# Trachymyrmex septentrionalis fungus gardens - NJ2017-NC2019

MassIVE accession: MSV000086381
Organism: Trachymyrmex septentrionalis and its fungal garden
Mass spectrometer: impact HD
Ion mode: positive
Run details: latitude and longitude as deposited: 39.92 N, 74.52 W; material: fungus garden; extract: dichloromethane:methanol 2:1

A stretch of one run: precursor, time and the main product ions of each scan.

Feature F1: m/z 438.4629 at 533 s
438.462	100
396.414	7
397.418	3
209.061	2
237.094	2
267.110	2
144.116	2
211.078	1
436.230	1
377.163	1
380.416	1
398.417	1
436.449	1
436.387	1

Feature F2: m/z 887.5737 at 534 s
887.572	100
593.276	4
827.548	3
885.548	2
575.268	2
515.245	2
828.560	2
533.253	2
592.268	2
594.274	2
576.268	1
829.563	1
534.253	1
855.553	1
870.566	1
516.243	1
885.719	1

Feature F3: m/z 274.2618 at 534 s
274.261	100
256.252	19
254.234	19
88.046	15
106.058	9
212.223	8
230.124	6
255.236	4
272.249	4

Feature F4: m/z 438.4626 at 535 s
438.462	100
396.419	6
380.419	5
436.393	4
379.165	3
223.076	3
116.083	2
420.456	2
305.121	2
397.424	2

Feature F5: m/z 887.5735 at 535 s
887.574	100
827.551	3
593.276	3
575.266	3
828.554	3
885.554	2
533.253	2
515.240	2
592.268	1
594.280	1
855.542	1
576.273	1
869.565	1
811.549	1
534.257	1
829.553	1
516.250	1
856.551	1
547.266	1

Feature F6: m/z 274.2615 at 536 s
274.261	100
254.232	18
106.057	15
256.251	14
212.220	10
88.047	7
102.062	7
272.249	6
230.124	5

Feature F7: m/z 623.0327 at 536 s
540.004	100
623.031	99
620.707	53
558.018	35
477.987	30
393.963	25
475.988	21
455.985	16
413.970	15
415.967	13
311.938	11
541.011	11
621.526	8
331.944	8
352.383	7
351.953	7
604.642	7
457.974	7
329.950	6
340.352	6
289.932	6
311.285	6
621.348	5
620.630	5
291.923	5
333.945	5
619.488	5
620.497	5

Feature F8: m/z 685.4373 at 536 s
685.438	100
683.562	8
282.267	6
682.573	5
319.217	4
682.488	3
683.346	3
683.403	3

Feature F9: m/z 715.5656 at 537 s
715.565	100
293.197	38
713.586	6
294.202	4
712.558	4
463.352	3
445.341	3
713.643	3
713.357	3
712.605	2
423.360	2
712.427	1
713.457	1
578.548	1

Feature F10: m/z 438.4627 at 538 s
438.462	100
396.415	7
130.099	2
380.421	2
379.165	2
193.063	2
397.421	2
123.017	1
265.087	1
267.111	1
144.115	1
391.200	1
237.090	1

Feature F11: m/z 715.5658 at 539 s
715.566	100
293.197	47
294.199	7
713.573	6
712.568	3
445.334	3
463.355	2
597.515	2
446.343	2
421.303	1
295.211	1
713.714	1
713.358	1
317.195	1

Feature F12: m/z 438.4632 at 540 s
438.463	100
396.412	5
267.109	4
237.094	3
436.247	3
209.062	3
179.085	3
193.065	3
123.018	3
397.412	3

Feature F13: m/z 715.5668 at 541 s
715.566	100
293.197	52
294.203	14
713.623	6
713.553	6
421.304	2
712.453	2
445.345	2
446.343	2
195.082	2
712.591	2
393.222	2
295.208	2
211.077	2

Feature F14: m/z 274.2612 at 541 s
274.262	100
256.250	20
88.047	10
254.235	10
212.218	7
102.063	7
100.048	7
272.244	6
230.131	5
86.031	5
106.055	5

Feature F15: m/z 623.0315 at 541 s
540.005	100
623.032	98
620.709	39
477.986	29
558.014	27
475.992	24
455.981	22
413.970	19
415.969	18
393.961	17
331.943	12
541.008	9
289.935	8
621.504	7
621.434	6
340.351	6
291.926	6
559.014	5
329.948	5
621.471	5
351.952	5
391.973	4
604.646	4
269.926	4
602.022	4
373.954	4
311.288	4
290.914	4

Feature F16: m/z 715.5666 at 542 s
715.564	100
293.198	43
294.201	10
713.580	9
445.339	3
712.573	3
713.371	3
411.351	3
295.206	2
310.231	2
166.071	2
393.343	2
209.063	2
463.356	2

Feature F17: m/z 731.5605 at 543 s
433.304	100
731.561	84
729.543	39
434.307	28
319.214	12
321.159	10
435.308	5
711.544	4
713.543	4
728.670	3
320.226	3
321.235	3
728.596	3
712.538	2
714.557	2

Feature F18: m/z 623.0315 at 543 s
623.032	100
540.005	93
620.706	41
477.986	37
558.016	30
393.965	25
475.994	24
413.974	19
455.985	18
415.967	15
541.009	14
331.944	11
351.957	6
269.918	6
289.932	6
559.017	5
245.920	5
125.966	4
620.530	4
349.953	4
395.958	4
309.940	4
457.982	4
311.287	4
478.980	4
352.928	4
291.931	4
353.946	4

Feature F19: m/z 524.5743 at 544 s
524.574	100
268.287	36
296.320	32
522.596	28
506.564	9
269.291	7
297.324	7
507.569	4
272.282	4
300.314	3
282.304	2
254.270	1
270.298	1
298.326	1

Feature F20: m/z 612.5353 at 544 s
609.673	100
612.534	81
610.673	23
296.319	21
568.546	17
566.529	15
353.388	11
567.527	11
310.297	9
594.526	9
297.321	8
149.109	8
608.669	7
352.386	7
591.660	7
294.303	7
569.553	7
595.524	7
584.534	5
147.094	4
418.396	4
109.073	4
311.285	4
293.290	4
609.502	4
121.075	4
175.129	4
163.129	4

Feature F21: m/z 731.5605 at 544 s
433.302	100
731.560	69
729.545	36
434.306	26
319.212	9
435.314	7
713.550	4
320.219	3
715.556	3
321.162	3
321.231	3
687.449	2
728.571	2

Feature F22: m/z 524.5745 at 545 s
524.574	100
268.287	39
296.321	37
522.595	30
506.563	10
297.323	8
269.292	8
507.569	4
300.315	3
272.283	3
282.303	2
270.300	1
254.269	1
273.286	1
324.351	1
301.323	1

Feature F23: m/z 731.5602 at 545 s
433.302	100
731.560	69
729.546	35
434.303	34
319.213	11
435.309	6
321.229	4
713.549	3
687.438	3
320.221	3
321.154	3
728.641	3
184.055	2
728.586	2
165.070	2

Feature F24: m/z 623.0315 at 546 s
623.033	100
540.004	87
477.987	36
558.016	33
620.708	27
393.965	23
475.990	18
413.969	15
455.982	14
415.969	11
541.009	8
351.952	8
331.942	7
287.936	5
289.934	5
290.915	5
353.947	4
269.924	4
457.985	4

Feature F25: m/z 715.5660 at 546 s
715.566	100
293.197	40
713.591	9
294.198	8
712.622	3
712.582	3
445.338	3
317.200	2
295.220	2
712.439	2
463.367	2
575.503	2
421.310	2
677.662	2

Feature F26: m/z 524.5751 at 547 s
524.574	100
268.287	41
296.320	36
522.594	30
506.565	11
297.323	10
269.290	7
272.283	4
507.571	4
300.316	3
282.302	2
270.300	1
254.270	1
301.316	1
352.390	1

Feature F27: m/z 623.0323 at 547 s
623.033	100
540.005	91
477.985	28
558.016	26
393.965	23
455.983	20
620.707	18
475.988	15
413.973	14
415.966	11
331.942	9
541.010	6
289.931	6
329.948	6
351.952	6
457.978	6
292.913	5
287.936	5
478.978	4
353.948	4
559.014	4
309.940	4
290.917	4
352.941	4
333.940	4

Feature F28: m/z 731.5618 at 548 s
433.302	100
731.563	74
729.548	49
434.306	35
319.216	10
687.448	5
713.549	5
184.055	4
320.216	4
321.232	4
728.564	4
321.156	4
435.310	3
728.672	3
728.516	3
437.191	3
333.195	3
575.495	3
591.499	2
729.303	2
687.519	2
715.560	2

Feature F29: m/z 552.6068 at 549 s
552.607	100
296.321	51
297.324	13
534.596	9
300.314	6
550.624	4
535.601	4
282.304	2
301.318	2
298.328	1

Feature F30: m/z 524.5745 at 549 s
524.575	100
268.287	35
296.320	33
522.595	30
506.564	9
297.324	8
269.291	7
300.315	4
272.283	3
507.567	3
254.271	1
270.296	1
282.306	1
283.251	1
301.319	1
240.254	1
298.324	1
